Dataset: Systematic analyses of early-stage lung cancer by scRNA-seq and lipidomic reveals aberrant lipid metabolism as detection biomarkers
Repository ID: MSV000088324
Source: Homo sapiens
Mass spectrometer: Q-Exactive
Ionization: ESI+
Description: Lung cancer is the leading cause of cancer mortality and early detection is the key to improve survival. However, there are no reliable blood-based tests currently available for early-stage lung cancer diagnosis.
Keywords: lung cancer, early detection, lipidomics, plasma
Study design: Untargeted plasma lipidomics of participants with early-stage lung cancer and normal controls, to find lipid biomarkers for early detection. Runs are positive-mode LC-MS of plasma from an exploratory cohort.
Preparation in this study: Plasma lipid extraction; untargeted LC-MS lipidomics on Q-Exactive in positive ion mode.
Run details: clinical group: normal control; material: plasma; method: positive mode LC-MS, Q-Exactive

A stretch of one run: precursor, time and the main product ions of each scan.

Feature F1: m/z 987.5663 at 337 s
* 86.0974:9
* 91.9296:8
* 91.9345:3
* 112.0007:2
* 125.0002:3
* 184.0743:37
* 214.2117:3
* 258.8380:3
* 532.0169:4
* 617.7997:3
* 641.6566:3
* 913.5020:4
* 914.4808:3
* 987.5664:100

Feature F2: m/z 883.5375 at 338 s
* 85.9587:3
* 86.0972:7
* 91.9328:14
* 163.1111:5
* 184.0743:51
* 189.0314:3
* 193.1139:3
* 219.1753:31
* 384.1463:3
* 441.2036:12
* 487.1641:5
* 605.1651:4
* 627.9248:3
* 631.4920:6
* 883.5447:100

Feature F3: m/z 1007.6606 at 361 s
* 69.8858:5
* 86.0972:27
* 91.9302:38
* 125.0003:12
* 163.0393:8
* 184.0736:100
* 219.1028:16
* 219.1758:12
* 254.2628:8
* 259.1694:29
* 306.9576:7
* 370.1595:7
* 432.3939:8
* 933.5823:9
* 1007.6541:14

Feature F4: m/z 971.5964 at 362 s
* 71.8810:3
* 86.0971:19
* 91.9306:35
* 110.8839:3
* 125.0003:23
* 184.0740:100
* 184.8721:3
* 185.0780:4
* 219.1752:16
* 261.2167:3
* 796.0054:4
* 857.4515:9
* 858.4499:22
* 859.4639:6
* 869.5180:13
* 870.5190:6
* 896.5003:12
* 897.3555:4
* 897.5141:88
* 898.5208:52
* 915.5230:7
* 953.5640:5
* 954.5807:5

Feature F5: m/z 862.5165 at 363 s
* 60.0817:2
* 66.9857:1
* 86.0971:16
* 91.9306:14
* 125.0002:9
* 184.0740:100
* 185.0773:2
* 193.0248:1
* 284.0477:1
* 285.0407:1
* 469.0843:2
* 862.5098:12

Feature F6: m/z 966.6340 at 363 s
* 80.1062:3
* 86.0972:3
* 91.9281:4
* 91.9332:6
* 107.0499:5
* 129.0273:3
* 163.0394:63
* 163.1117:11
* 184.0739:24
* 188.0842:4
* 200.2185:3
* 203.1073:17
* 211.9817:3
* 219.1022:100
* 219.1750:19
* 220.1060:3
* 233.1832:3
* 259.1441:5
* 259.1699:99
* 260.1724:13
* 262.0069:2
* 338.1729:3
* 486.2245:3
* 542.2859:3
* 761.7411:3
* 764.4160:4
* 876.5377:4

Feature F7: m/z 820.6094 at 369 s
* 59.0614:2
* 60.0818:3
* 86.0972:16
* 91.9307:2
* 97.8583:2
* 104.1075:2
* 125.0003:12
* 166.1861:2
* 184.0740:100
* 185.0778:2
* 198.0900:2
* 228.9454:2
* 508.2664:2
* 565.2019:2
* 784.5783:3
* 802.5953:3

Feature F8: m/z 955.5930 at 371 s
* 86.0972:23
* 91.9325:14
* 93.0020:3
* 125.0004:16
* 181.8889:3
* 184.0739:100
* 210.8365:4
* 219.1745:12
* 309.9535:3
* 563.3392:4
* 955.5952:59

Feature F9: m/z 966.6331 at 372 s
* 91.9284:2
* 91.9336:2
* 161.0969:1
* 163.1120:2
* 184.0743:7
* 188.0841:4
* 203.1075:13
* 204.1112:1
* 219.1021:4
* 219.1743:6
* 259.1404:1
* 259.1698:100
* 259.1978:2
* 260.1729:11
* 803.4644:1

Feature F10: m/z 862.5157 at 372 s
* 60.0817:3
* 67.0128:1
* 73.0292:1
* 86.0972:19
* 91.9324:12
* 104.1081:1
* 125.0001:7
* 184.0741:100
* 185.0774:1
* 192.7963:1
* 309.3398:2
* 393.4082:1
* 476.9772:1
* 482.4873:1
* 496.7485:1
* 721.5134:2
* 752.5070:2
* 862.5070:12

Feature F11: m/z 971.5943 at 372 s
* 86.0975:19
* 91.9296:8
* 104.1074:2
* 117.0902:2
* 125.0001:10
* 163.8286:3
* 167.8952:2
* 184.0740:100
* 219.1745:5
* 244.7608:2
* 271.3400:3
* 297.1792:2
* 301.1779:3
* 369.2057:5
* 429.1752:2
* 456.2990:2
* 459.2371:3
* 505.9672:2
* 527.1287:2
* 677.3905:3
* 734.4320:3
* 897.5223:5
* 898.5031:4
* 938.5806:14
* 939.5836:5
* 971.5876:71

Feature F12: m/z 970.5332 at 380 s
* 86.0973:22
* 91.9283:2
* 91.9333:3
* 104.1077:2
* 125.0005:12
* 159.0830:1
* 184.0740:100
* 185.0771:7
* 186.0790:1
* 246.1245:1
* 411.8983:1
* 426.1991:1
* 453.7679:1
* 505.7513:1
* 938.5803:5
* 970.5323:21

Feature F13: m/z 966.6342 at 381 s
* 75.0305:3
* 86.0972:5
* 91.9305:24
* 135.9415:2
* 184.0743:28
* 203.1073:14
* 219.1743:6
* 259.1698:100
* 260.1742:8
* 368.0488:3

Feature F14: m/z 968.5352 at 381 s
* 69.0234:1
* 86.0972:19
* 91.9319:6
* 125.0005:10
* 184.0740:100
* 203.1072:6
* 226.2556:2
* 259.1697:19
* 260.1723:10
* 344.3569:2
* 631.0237:2
* 968.5347:16

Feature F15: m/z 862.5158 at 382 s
* 60.0816:3
* 86.0972:15
* 104.1080:2
* 125.0004:10
* 184.0739:100
* 185.0773:3
* 862.5146:11

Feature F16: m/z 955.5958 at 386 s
* 86.0971:7
* 91.9320:4
* 125.0004:4
* 164.9066:1
* 165.0538:1
* 184.0741:45
* 185.0786:2
* 219.1748:12
* 220.1797:1
* 259.1708:1
* 275.9787:1
* 301.1792:5
* 357.2062:1
* 369.2017:8
* 443.2453:4
* 473.2523:2
* 617.1291:1
* 677.4082:6
* 703.4209:2
* 899.5437:2
* 955.5936:100

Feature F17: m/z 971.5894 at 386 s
* 86.0972:26
* 91.9314:17
* 125.0002:18
* 184.0741:100
* 185.0771:9
* 219.1749:4
* 221.2269:2
* 260.8734:2
* 655.9740:3
* 713.7491:3
* 813.1274:3
* 858.4507:3
* 897.5142:16
* 898.5218:3

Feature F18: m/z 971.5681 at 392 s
* 71.0738:1
* 86.0973:21
* 91.9285:5
* 91.9346:2
* 98.9848:1
* 104.1079:1
* 107.9539:3
* 108.0648:1
* 125.0005:10
* 184.0740:86
* 185.0779:6
* 281.9047:1
* 301.1793:1
* 369.2079:1
* 670.0780:1
* 677.4091:1
* 715.5081:1
* 766.8297:1
* 858.4788:1
* 896.5027:1
* 897.5195:6
* 898.5197:2
* 915.5261:2
* 938.6031:3
* 939.5900:2
* 971.5679:100

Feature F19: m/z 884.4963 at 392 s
* 79.0551:3
* 86.0973:61
* 91.9300:15
* 125.0006:6
* 146.9823:38
* 184.0740:86
* 310.3621:3
* 359.3541:4
* 362.6732:4
* 420.7094:3
* 497.2312:4
* 611.4667:17
* 613.9720:4
* 629.4771:100
* 630.4821:25
* 665.4537:5
* 769.7403:4
* 825.4130:14
* 848.5188:6
* 884.4960:63

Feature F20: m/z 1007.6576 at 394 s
* 71.0735:2
* 74.0972:4
* 86.0973:25
* 91.9300:13
* 98.9849:3
* 125.0006:14
* 184.0740:100
* 185.0775:4
* 259.1706:2
* 438.0551:2
* 443.8163:3

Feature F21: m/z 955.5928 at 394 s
* 71.0739:3
* 86.0973:17
* 91.9275:1
* 91.9336:2
* 98.9851:2
* 104.1082:2
* 125.0004:13
* 184.0740:83
* 185.0779:3
* 219.1754:9
* 259.1716:3
* 260.1744:1
* 301.1788:5
* 369.2043:5
* 427.2503:1
* 443.2444:2
* 473.2563:1
* 677.4036:4
* 703.4221:3
* 955.5949:100

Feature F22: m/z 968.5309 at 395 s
* 71.0737:2
* 86.0972:21
* 91.9308:3
* 98.9848:2
* 104.1075:2
* 125.0003:11
* 163.0394:2
* 184.0740:100
* 185.0776:4
* 198.0895:1
* 203.1064:2
* 219.1019:2
* 259.1699:11
* 260.1731:6
* 932.5324:2
* 968.5321:15

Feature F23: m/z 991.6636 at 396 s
* 71.0738:2
* 86.0972:28
* 89.0604:1
* 90.0532:1
* 91.9325:9
* 94.0020:1
* 104.1074:2
* 125.0004:13
* 136.9992:1
* 146.9821:3
* 147.8956:1
* 184.0741:100
* 185.0772:3
* 325.1488:1
* 412.9142:1
* 445.8567:2
* 560.2656:1
* 699.5183:17
* 700.5173:7
* 823.2554:2
* 839.7812:1
* 933.4335:2
* 953.5748:2
* 954.5422:3
* 956.5364:1

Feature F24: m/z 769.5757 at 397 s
* 91.9294:1
* 163.0158:1
* 184.0744:4
* 329.2437:21
* 329.2806:1
* 330.2476:4
* 343.2605:2
* 411.3080:1
* 428.2802:1
* 429.2787:13
* 463.3218:8
* 464.3259:1
* 485.3016:1
* 503.3152:2
* 675.9225:1
* 769.5757:100

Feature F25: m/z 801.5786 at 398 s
* 56.9657:2
* 112.9917:2
* 131.0021:3
* 149.0129:3
* 175.0453:2
* 184.0742:2
* 323.2260:30
* 324.2293:3
* 341.2374:100
* 342.2409:13
* 359.2480:32
* 360.2499:5
* 364.2510:2
* 397.2646:7
* 415.2734:7
* 443.2055:1
* 443.2686:42
* 444.2728:5
* 663.5270:4
* 681.5343:3
* 755.5778:3
* 756.5732:2

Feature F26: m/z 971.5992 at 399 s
* 71.0736:1
* 86.0973:20
* 87.1005:1
* 91.9323:1
* 98.9849:1
* 104.1073:2
* 107.9553:1
* 125.0004:13
* 184.0740:100
* 185.0772:5
* 219.1747:4
* 301.1794:2
* 369.2034:1
* 609.3369:1
* 857.4395:3
* 858.4470:2
* 859.4525:2
* 869.5155:2
* 897.5154:18
* 898.5125:9
* 916.5157:1
* 938.5802:5
* 939.5916:1
* 953.5706:1
* 954.5678:1

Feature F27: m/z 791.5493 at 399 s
* 56.9656:2
* 86.0973:4
* 91.9312:1
* 131.0020:3
* 149.0124:2
* 184.0740:21
* 323.2260:29
* 324.2292:3
* 341.2373:100
* 342.2413:13
* 359.2478:29
* 360.2510:3
* 364.2534:2
* 397.2637:7
* 415.2740:13
* 433.2401:8
* 663.5278:7
* 664.5281:2
* 681.5366:8
* 755.5742:10
* 756.5674:4
* 774.5623:2
* 791.5436:3

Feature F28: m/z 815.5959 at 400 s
* 86.0971:4
* 91.9308:5
* 98.9759:3
* 112.9916:1
* 125.0004:1
* 149.0129:2
* 184.0738:8
* 190.9456:2
* 191.0246:2
* 323.2261:23
* 324.2301:3
* 341.2375:100
* 342.2418:11
* 359.2480:33
* 360.2525:4
* 397.2632:7
* 415.2742:7
* 457.2384:2
* 457.2850:51
* 458.2871:7
* 631.4902:4
* 632.4933:4
* 663.5234:3
* 681.5341:1
* 755.5753:2

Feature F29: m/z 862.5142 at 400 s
* 60.0816:4
* 86.0973:20
* 91.9313:3
* 104.1076:1
* 125.0003:10
* 184.0740:100
* 185.0774:2
* 643.4980:1
* 826.5414:1
* 862.5171:11

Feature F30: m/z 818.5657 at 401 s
* 73.8878:1
* 86.0975:1
* 91.9329:9
* 98.9758:1
* 131.0019:3
* 135.8516:1
* 149.0128:6
* 184.0744:7
* 192.9420:2
* 193.9984:3
* 323.2261:27
* 324.2307:5
* 341.2372:100
* 342.2405:15
* 359.2478:30
* 360.2518:2
* 364.2541:1
* 397.2637:6
* 415.2742:2
* 459.1970:2
* 460.2594:58
* 461.2694:9
* 478.2668:2
* 478.9031:2
* 720.5261:1
* 818.5762:2

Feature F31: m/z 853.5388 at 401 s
* 68.8858:1
* 86.0971:3
* 91.9290:5
* 91.9344:2
* 92.0737:1
* 112.9914:1
* 125.0006:2
* 131.0021:10
* 149.0128:9
* 154.9422:3
* 158.9939:1
* 161.0733:1
* 172.9537:2
* 184.0740:15
* 228.9691:23
* 246.9796:30
* 323.2269:6
* 341.2373:33
* 341.3039:2
* 342.2395:6
* 359.2466:12
* 361.2822:2
* 399.2950:1
* 405.0793:1
* 460.9095:1
* 477.2206:2
* 495.2327:100
* 496.2351:15
* 513.2424:3
* 569.5974:1
* 616.4521:1
* 639.5904:2
* 757.5243:1
* 853.5393:3

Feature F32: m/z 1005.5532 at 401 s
* 86.0973:9
* 91.9302:7
* 104.1079:1
* 107.8434:2
* 125.0002:2
* 184.0740:32
* 259.1701:2
* 260.1733:2
* 279.1102:1
* 305.3365:1
* 323.2264:2
* 345.0837:1
* 491.5292:1
* 505.5816:1
* 527.2645:2
* 605.4641:1
* 646.3051:1
* 664.3206:2
* 706.3629:2
* 733.3931:2
* 913.5123:2
* 969.5726:100
* 969.7574:2
* 970.3895:1
* 970.5760:46

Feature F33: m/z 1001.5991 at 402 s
* 86.0974:2
* 91.9308:1
* 125.0004:1
* 184.0742:7
* 188.0841:1
* 203.1072:6
* 204.1106:1
* 259.1699:30
* 260.1729:6
* 381.2982:3
* 643.2943:100
* 644.2975:21
* 684.3224:1

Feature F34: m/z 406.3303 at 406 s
* 63.0424:2
* 81.0530:2
* 91.9336:1
* 99.0636:10
* 360.3247:4
* 364.3250:3
* 365.3250:100
* 366.3286:19
* 406.3303:9

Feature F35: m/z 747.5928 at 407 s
* 55.9944:2
* 83.0667:2
* 91.9284:6
* 91.9344:5
* 126.0903:3
* 172.0547:3
* 184.0740:12
* 220.9312:2
* 443.2627:3
* 481.3346:4
* 701.4971:6
* 747.5953:100

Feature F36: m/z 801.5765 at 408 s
* 59.0612:1
* 60.0473:1
* 73.0292:1
* 112.9916:2
* 115.0819:1
* 131.0020:2
* 149.0125:2
* 165.8591:1
* 172.9396:2
* 182.1906:3
* 184.0741:10
* 258.7429:1
* 276.1057:1
* 323.2263:27
* 324.2312:3
* 341.2371:100
* 342.2406:12
* 359.2474:29
* 360.2527:2
* 364.2550:2
* 397.2615:6
* 415.2757:10
* 443.2686:47
* 444.2699:6
* 663.5224:3
* 664.5206:2
* 755.5688:5
* 756.5707:2

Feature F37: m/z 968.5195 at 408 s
* 71.0737:1
* 86.0973:20
* 91.9329:2
* 98.9849:3
* 104.1075:2
* 125.0004:13
* 163.0392:1
* 184.0740:100
* 185.0770:6
* 198.0896:1
* 203.1075:3
* 219.1024:3
* 259.1695:12
* 260.1733:6
* 930.5391:1
* 932.5311:4
* 968.5206:9

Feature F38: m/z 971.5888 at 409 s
* 86.0972:23
* 87.0829:1
* 91.9296:12
* 104.1076:2
* 125.0006:13
* 129.0156:1
* 133.9744:1
* 162.8144:1
* 184.0740:100
* 185.0773:3
* 212.9254:2
* 219.1747:7
* 301.1753:2
* 369.2047:3
* 677.3977:2
* 869.5300:2
* 895.5231:2
* 896.5133:3
* 897.5135:18
* 898.5108:6
* 938.5835:8
* 939.5921:2
* 969.3558:2
* 971.5875:24

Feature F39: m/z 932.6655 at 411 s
* 71.0868:1
* 85.1023:1
* 86.0972:3
* 91.9296:12
* 125.0005:2
* 144.0110:2
* 184.0740:17
* 220.8525:1
* 312.3632:100
* 313.3677:13
* 462.0468:2

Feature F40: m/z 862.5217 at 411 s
* 85.0456:4
* 86.0972:19
* 91.9311:5
* 112.9168:4
* 125.0002:10
* 146.9823:5
* 184.0739:100
* 275.7773:4
* 283.2599:5
* 526.3800:5
* 715.1431:5
* 862.5246:14
